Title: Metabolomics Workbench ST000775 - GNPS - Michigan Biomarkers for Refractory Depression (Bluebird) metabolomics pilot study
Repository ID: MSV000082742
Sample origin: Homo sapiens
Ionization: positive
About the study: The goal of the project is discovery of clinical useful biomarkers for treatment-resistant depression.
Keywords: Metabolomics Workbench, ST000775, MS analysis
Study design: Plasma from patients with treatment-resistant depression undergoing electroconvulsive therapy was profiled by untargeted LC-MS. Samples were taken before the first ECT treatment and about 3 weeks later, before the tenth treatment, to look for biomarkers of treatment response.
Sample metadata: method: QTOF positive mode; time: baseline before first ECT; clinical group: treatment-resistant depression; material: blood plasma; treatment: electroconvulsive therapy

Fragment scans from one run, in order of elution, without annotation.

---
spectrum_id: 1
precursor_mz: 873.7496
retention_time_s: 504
productMz: [184.0739,815.6974,873.7505]
i: [16,100,15]

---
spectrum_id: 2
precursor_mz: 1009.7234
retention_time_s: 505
productMz: [184.0734,815.6979,1009.7267]
i: [12,100,25]

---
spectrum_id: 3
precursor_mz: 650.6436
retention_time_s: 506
productMz: [59.0633,264.2672,265.2716,266.2784,284.2933,614.6198,615.5352,632.6274,650.6421]
i: [4,22,8,6,5,11,5,91,100]

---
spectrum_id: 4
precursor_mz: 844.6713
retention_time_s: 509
productMz: [184.0732,195.0361,664.6562,682.6694,778.6009,786.5961,826.6963,837.6831,844.6758]
i: [15,5,2,2,2,37,3,7,100]

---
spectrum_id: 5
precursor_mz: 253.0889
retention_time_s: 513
productMz: [59.0635,116.9684,134.9785,195.0370]
i: [46,72,5,100]

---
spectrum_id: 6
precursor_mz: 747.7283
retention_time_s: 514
productMz: [184.0734,264.2690,430.3386,431.3417,600.6177,606.5539,612.6107,630.6147,648.6282,747.7281]
i: [6,22,4,5,5,4,11,100,33,25]

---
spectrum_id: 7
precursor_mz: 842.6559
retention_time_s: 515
productMz: [116.9679,184.0726,185.0769,195.0359,644.6340,784.5773,824.6960]
i: [5,58,9,100,5,17,11]

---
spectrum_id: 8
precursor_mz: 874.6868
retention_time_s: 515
productMz: [59.0634,184.0726,195.0362,253.0889,680.6628,691.5993,815.5881,816.6235,816.6996,854.7094]
i: [7,18,27,100,12,6,52,9,71,4]

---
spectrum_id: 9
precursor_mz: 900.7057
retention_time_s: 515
productMz: [59.0631,195.0356,253.0887,695.6322,706.6799,717.6136,841.5995]
i: [5,24,100,6,20,14,90]

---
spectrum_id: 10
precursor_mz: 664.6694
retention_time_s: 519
productMz: [59.0630,278.2835,279.2869,280.2924,606.6193,628.6332,629.5424,646.6371,664.6661]
i: [13,7,9,4,2,5,6,53,100]

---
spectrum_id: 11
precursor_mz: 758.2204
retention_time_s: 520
productMz: [147.0665,184.0729,207.0327,221.0848,267.0008,281.0515,295.1016,299.0623,326.9658,341.0211,355.0712,359.0354,369.1349,415.0379,429.0873,474.9937,496.3346,503.1066,741.1924,758.2186]
i: [2,11,1,3,1,14,1,1,2,6,6,1,1,5,9,1,1,11,1,100]

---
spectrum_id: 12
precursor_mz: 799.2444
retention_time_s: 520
productMz: [59.0625,184.0746,217.0180,411.0442,587.0436,587.0740,605.0734,781.0862,799.2479]
i: [8,5,27,55,4,2,15,3,100]

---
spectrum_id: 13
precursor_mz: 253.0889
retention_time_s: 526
productMz: [59.0632,116.9685,134.9783,195.0364,253.0891]
i: [45,69,6,100,13]

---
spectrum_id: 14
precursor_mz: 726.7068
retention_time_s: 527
productMz: [59.0625,203.1800,243.2152,287.2453,337.2611,369.3557,370.3477,370.3607,371.3525,453.3577,543.4909,566.4560,611.5247,611.5480,620.5067,650.5499,667.4773,667.5053,668.6262,709.5037,726.7065]
i: [10,2,2,2,2,8,8,2,3,3,4,5,6,3,4,3,9,5,36,6,100]

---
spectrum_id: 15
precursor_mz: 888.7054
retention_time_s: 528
productMz: [59.0620,195.0350,253.0879,694.6790,830.6968,853.7124]
i: [7,26,100,12,11,5]

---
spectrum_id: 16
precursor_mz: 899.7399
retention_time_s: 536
productMz: [59.0628,195.0350,237.0815,250.1491,588.4824,602.5119,672.6164,672.6355,673.6307,694.6036,705.5710,705.6547,795.5821,806.6304,814.5906,823.6730,837.5332,839.5263,839.5724,839.6865,839.7086,840.6218,841.7118,864.7060,881.7639,882.6824,896.7838,899.7374]
i: [2,3,1,1,1,2,1,1,2,2,1,1,2,1,1,1,2,1,1,2,1,1,1,2,1,3,1,100]

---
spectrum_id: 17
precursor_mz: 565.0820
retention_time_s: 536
productMz: [195.0343,310.9978,329.0061,371.0533,565.0817]
i: [25,5,14,100,9]

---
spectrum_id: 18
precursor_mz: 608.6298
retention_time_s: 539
productMz: [268.2990,286.3087,340.3577,590.6198,608.6318]
i: [27,3,9,27,100]

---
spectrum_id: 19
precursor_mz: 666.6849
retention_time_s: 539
productMz: [59.0626,135.1150,161.1290,264.2616,268.3099,280.2854,281.2451,339.2901,369.3488,393.3538,607.5626,608.6224,608.6429,631.5589,631.5881,631.6100,648.5759,648.6404,648.6723,649.5558,649.6799,666.6843]
i: [15,1,1,1,1,1,1,1,15,1,2,1,2,3,1,1,1,7,1,1,1,100]

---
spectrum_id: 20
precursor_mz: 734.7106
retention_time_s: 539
productMz: [59.0622,100.1165,184.0736,268.3017,337.2667,369.3526,435.3398,435.3743,437.3575,463.3727,489.4005,573.4719,634.6268,634.6541,635.6443,658.6516,674.6115,676.6625,699.6124,699.6557,717.5157,734.7097]
i: [9,1,7,2,1,1,3,1,1,4,1,2,1,1,6,2,3,2,2,1,1,100]

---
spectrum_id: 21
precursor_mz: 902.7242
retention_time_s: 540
productMz: [59.0627,195.0365,253.0890,708.6900,843.6212]
i: [7,24,100,15,11]

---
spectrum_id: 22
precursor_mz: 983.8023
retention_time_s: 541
productMz: [427.3580,445.3669,503.4211,983.7979]
i: [4,100,14,93]

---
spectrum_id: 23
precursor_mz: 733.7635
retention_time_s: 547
productMz: [184.0736,185.0785,266.2867,278.2818,284.3158,296.2941,616.6133,616.6379,634.6472,646.6393,647.6519,657.5771,674.6395,675.6438,716.6008]
i: [19,5,16,24,4,4,8,19,100,7,7,15,7,7,22]

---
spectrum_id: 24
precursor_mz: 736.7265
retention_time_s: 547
productMz: [59.0639,179.0035,184.0745,431.2611,431.2834,449.2903,576.4985,576.5224,577.5118,649.6583,683.5368,701.5795,703.5764,718.6028,719.5035,719.5396,719.5841,719.6221,736.7291]
i: [14,7,3,2,10,9,2,2,8,3,3,39,3,10,10,9,21,3,100]

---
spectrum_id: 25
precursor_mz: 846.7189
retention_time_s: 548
productMz: [116.9663,184.0737,195.0368,383.3664,415.3506,416.3653,525.3864,527.4062,547.4780,549.3940,550.3978,565.4191,623.4972,661.6060,759.5939,784.5877,786.6119,787.5416,788.6102,788.6772,828.7040]
i: [6,31,100,5,8,4,11,8,5,11,20,4,17,9,6,4,5,7,88,4,76]

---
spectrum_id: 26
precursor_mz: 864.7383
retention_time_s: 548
productMz: [565.4272,605.4572,670.6533,806.5722,829.6984]
i: [6,5,6,11,100]

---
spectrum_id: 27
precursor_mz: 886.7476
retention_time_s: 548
productMz: [253.0867,573.4830,575.5050,587.4643,589.4778,591.4991,599.4979,601.5162,613.4814,615.4875,828.6783,851.7368,869.7174,886.7405]
i: [2,4,3,10,45,5,17,6,7,3,5,2,20,100]

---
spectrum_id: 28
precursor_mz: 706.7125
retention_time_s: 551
productMz: [59.0629,184.0741,303.2308,339.2893,367.3362,369.3516,385.3460,407.3510,591.5735,647.5449,671.5869,688.6008,689.5905,689.7145,706.7164]
i: [12,3,2,8,6,51,12,8,2,2,26,3,5,3,100]

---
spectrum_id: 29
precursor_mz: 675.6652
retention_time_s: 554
productMz: [360.3513,640.6247,675.6628]
i: [48,100,10]

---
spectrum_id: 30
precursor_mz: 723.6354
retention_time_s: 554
productMz: [59.0630,152.1410,217.0246,243.2108,335.2248,339.2884,370.3625,424.3918,608.5353,608.5550,608.5912,647.6354,647.6685,663.4467,664.6469,665.6505,688.6000,688.6611,706.4673,723.6310]
i: [16,1,1,1,3,1,1,4,3,2,2,2,2,2,2,3,1,3,1,100]
